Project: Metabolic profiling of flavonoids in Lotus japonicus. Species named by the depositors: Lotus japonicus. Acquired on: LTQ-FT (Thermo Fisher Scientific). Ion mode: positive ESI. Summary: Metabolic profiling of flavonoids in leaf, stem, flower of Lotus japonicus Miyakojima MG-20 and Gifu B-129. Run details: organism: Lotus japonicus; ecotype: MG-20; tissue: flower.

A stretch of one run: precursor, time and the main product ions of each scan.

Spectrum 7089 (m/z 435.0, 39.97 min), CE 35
[303.1,100]
[304.1,4]

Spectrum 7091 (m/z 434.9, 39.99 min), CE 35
[303.1,100]
[304.1,3]

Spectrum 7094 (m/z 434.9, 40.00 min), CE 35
[303.1,100]
[304.1,4]

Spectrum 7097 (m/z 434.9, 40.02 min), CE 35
[303.1,100]
[304.0,2]

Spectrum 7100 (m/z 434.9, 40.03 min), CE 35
[303.2,100]
[304.1,2]

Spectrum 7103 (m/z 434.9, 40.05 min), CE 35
[303.1,100]
[304.2,5]

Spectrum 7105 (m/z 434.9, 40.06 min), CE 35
[303.1,100]
[304.1,2]

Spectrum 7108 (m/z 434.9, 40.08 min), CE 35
[303.1,100]
[304.1,3]

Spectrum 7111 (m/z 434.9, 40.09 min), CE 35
[303.1,100]
[304.1,3]

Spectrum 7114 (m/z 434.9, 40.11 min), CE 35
[303.1,100]
[304.1,3]

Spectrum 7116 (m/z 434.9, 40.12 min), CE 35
[303.1,100]
[304.1,4]

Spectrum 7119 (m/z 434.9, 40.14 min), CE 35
[303.1,100]
[304.1,5]

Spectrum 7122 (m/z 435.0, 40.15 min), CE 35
[303.1,100]
[304.0,2]

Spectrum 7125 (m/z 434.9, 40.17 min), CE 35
[303.1,100]
[304.0,2]

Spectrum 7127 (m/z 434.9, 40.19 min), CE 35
[303.1,100]
[304.1,3]

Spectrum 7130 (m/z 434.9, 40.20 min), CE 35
[303.1,100]

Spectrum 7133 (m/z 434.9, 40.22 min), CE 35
[303.1,100]
[304.2,3]

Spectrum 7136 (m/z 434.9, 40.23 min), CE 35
[303.1,100]
[304.2,3]

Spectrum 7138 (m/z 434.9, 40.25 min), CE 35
[303.1,100]
[304.1,4]

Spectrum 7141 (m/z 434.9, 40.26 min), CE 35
[303.1,100]
[304.2,3]

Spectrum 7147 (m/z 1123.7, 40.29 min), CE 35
[690.3,3]
[863.4,2]
[976.3,4]
[994.6,6]
[995.6,4]
[1037.7,4]
[1038.6,4]
[1065.6,100]
[1066.6,60]
[1067.7,20]
[1095.7,3]
[1096.7,2]
[1105.6,25]
[1106.7,17]
[1107.6,6]

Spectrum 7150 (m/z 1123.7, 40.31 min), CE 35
[690.4,3]
[863.5,3]
[976.3,3]
[994.6,6]
[995.6,4]
[1037.6,3]
[1065.6,100]
[1066.6,57]
[1067.6,15]
[1095.7,3]
[1096.7,2]
[1105.7,21]
[1106.7,14]
[1107.7,4]

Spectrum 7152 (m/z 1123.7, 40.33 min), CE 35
[690.3,3]
[863.4,4]
[898.6,2]
[976.3,2]
[994.7,5]
[995.7,3]
[1037.7,3]
[1065.6,100]
[1066.6,56]
[1067.6,17]
[1095.6,3]
[1096.6,2]
[1105.6,20]
[1106.7,13]
[1107.8,6]

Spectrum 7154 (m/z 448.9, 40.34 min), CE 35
[287.1,100]

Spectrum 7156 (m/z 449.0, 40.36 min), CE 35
[287.1,100]

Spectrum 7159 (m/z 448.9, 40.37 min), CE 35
[287.1,100]

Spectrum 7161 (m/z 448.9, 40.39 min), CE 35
[287.1,100]

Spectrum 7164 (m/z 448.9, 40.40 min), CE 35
[287.1,100]

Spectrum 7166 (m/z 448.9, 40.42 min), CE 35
[287.1,100]

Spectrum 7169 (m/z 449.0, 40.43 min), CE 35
[287.1,100]

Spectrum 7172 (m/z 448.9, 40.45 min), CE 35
[287.1,100]

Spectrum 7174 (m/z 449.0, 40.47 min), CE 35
[287.2,100]

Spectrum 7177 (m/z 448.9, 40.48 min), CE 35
[287.1,100]

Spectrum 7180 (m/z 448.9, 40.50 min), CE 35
[287.1,100]

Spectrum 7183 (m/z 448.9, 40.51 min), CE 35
[287.1,100]

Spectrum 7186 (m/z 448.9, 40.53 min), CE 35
[287.1,100]

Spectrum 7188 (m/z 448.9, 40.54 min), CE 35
[287.1,100]

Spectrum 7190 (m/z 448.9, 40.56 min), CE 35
[287.1,100]

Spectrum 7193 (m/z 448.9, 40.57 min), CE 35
[287.1,100]

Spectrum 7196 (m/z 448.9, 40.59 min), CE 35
[287.1,100]

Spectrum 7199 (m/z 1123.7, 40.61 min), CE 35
[863.5,3]
[994.7,7]
[995.6,3]
[1037.6,4]
[1065.6,100]
[1066.6,63]
[1067.6,19]
[1095.6,5]
[1105.6,25]
[1106.6,15]
[1107.7,6]

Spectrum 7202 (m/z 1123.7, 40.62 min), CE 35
[863.5,3]
[864.5,2]
[948.7,2]
[994.6,7]
[995.6,5]
[1037.6,3]
[1038.7,3]
[1065.7,100]
[1066.6,62]
[1067.7,21]
[1095.7,4]
[1096.7,2]
[1105.7,23]
[1106.7,16]
[1107.8,6]

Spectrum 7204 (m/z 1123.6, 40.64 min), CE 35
[863.6,2]
[994.6,6]
[995.6,5]
[1037.8,4]
[1038.7,2]
[1065.7,100]
[1066.7,62]
[1067.6,18]
[1095.6,3]
[1096.6,3]
[1105.7,24]
[1106.7,15]
[1107.8,5]

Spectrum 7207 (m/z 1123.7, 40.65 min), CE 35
[863.4,2]
[994.6,6]
[995.6,3]
[1037.7,4]
[1065.6,100]
[1066.7,61]
[1067.6,19]
[1095.7,3]
[1096.7,2]
[1105.7,23]
[1106.7,15]
[1107.8,4]

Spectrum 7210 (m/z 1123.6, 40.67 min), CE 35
[863.5,2]
[994.5,6]
[995.6,5]
[1037.7,4]
[1038.6,3]
[1065.7,100]
[1066.6,57]
[1067.7,17]
[1095.7,4]
[1096.6,2]
[1105.7,25]
[1106.7,15]
[1107.8,4]

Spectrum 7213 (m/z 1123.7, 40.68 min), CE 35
[863.6,2]
[898.5,2]
[994.5,7]
[995.7,4]
[996.6,2]
[1037.5,4]
[1038.6,3]
[1065.7,100]
[1066.6,58]
[1067.6,22]
[1095.6,3]
[1096.7,2]
[1105.7,23]
[1106.7,15]
[1107.7,5]

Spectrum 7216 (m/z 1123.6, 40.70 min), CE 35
[863.3,2]
[994.6,8]
[995.6,4]
[1037.6,4]
[1038.6,2]
[1065.6,100]
[1066.6,61]
[1067.7,19]
[1095.6,4]
[1105.7,23]
[1106.7,15]
[1107.7,6]

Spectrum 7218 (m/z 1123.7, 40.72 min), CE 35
[863.5,3]
[898.6,2]
[994.5,7]
[995.6,3]
[1037.8,4]
[1065.6,100]
[1066.6,60]
[1067.7,19]
[1095.6,3]
[1096.6,2]
[1105.6,20]
[1106.7,14]
[1107.8,5]

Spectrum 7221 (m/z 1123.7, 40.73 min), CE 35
[863.4,2]
[994.6,8]
[995.6,3]
[1037.7,3]
[1038.7,3]
[1065.6,100]
[1066.6,59]
[1067.6,18]
[1096.6,2]
[1105.7,23]
[1106.6,15]
[1107.7,5]

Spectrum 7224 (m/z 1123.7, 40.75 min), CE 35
[994.6,8]
[995.7,4]
[1037.6,3]
[1038.6,2]
[1065.6,100]
[1066.6,60]
[1067.7,19]
[1095.6,4]
[1105.6,23]
[1106.7,13]
[1107.7,5]

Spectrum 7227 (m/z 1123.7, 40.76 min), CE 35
[863.5,3]
[994.6,6]
[995.6,4]
[1037.6,3]
[1038.6,3]
[1065.7,100]
[1066.6,60]
[1067.6,19]
[1095.6,4]
[1096.6,2]
[1105.7,23]
[1106.7,16]
[1107.7,5]

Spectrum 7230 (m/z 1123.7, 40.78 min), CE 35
[863.5,2]
[994.6,7]
[995.7,4]
[1037.7,3]
[1038.7,3]
[1065.7,100]
[1066.6,60]
[1067.6,21]
[1095.7,2]
[1096.7,3]
[1105.7,22]
[1106.7,16]
[1107.7,5]

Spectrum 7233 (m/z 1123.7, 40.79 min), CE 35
[863.5,4]
[994.6,8]
[995.6,4]
[1037.7,3]
[1065.6,100]
[1066.6,65]
[1067.6,21]
[1095.6,3]
[1105.7,24]
[1106.7,13]
[1107.7,5]

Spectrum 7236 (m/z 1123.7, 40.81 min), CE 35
[863.5,3]
[994.5,7]
[995.5,5]
[1037.7,4]
[1038.7,3]
[1065.6,100]
[1066.7,65]
[1067.6,18]
[1095.7,3]
[1096.7,2]
[1105.7,24]
[1106.7,16]
[1107.8,5]

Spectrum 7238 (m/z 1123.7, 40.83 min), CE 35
[898.5,2]
[994.6,7]
[995.6,3]
[1037.7,3]
[1038.7,2]
[1065.6,100]
[1066.7,58]
[1067.7,18]
[1095.6,3]
[1105.7,24]
[1106.7,15]
[1107.8,3]

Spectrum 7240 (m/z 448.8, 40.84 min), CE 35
[287.1,2]
[303.1,100]

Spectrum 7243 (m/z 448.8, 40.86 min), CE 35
[303.1,100]

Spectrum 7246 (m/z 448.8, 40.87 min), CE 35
[303.1,100]

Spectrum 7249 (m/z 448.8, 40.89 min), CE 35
[303.1,100]

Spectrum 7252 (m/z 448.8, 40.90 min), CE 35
[303.1,100]

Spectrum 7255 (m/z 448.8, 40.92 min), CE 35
[303.1,100]

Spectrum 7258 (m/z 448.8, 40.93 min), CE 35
[303.1,100]

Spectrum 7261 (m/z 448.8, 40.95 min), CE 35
[303.1,100]
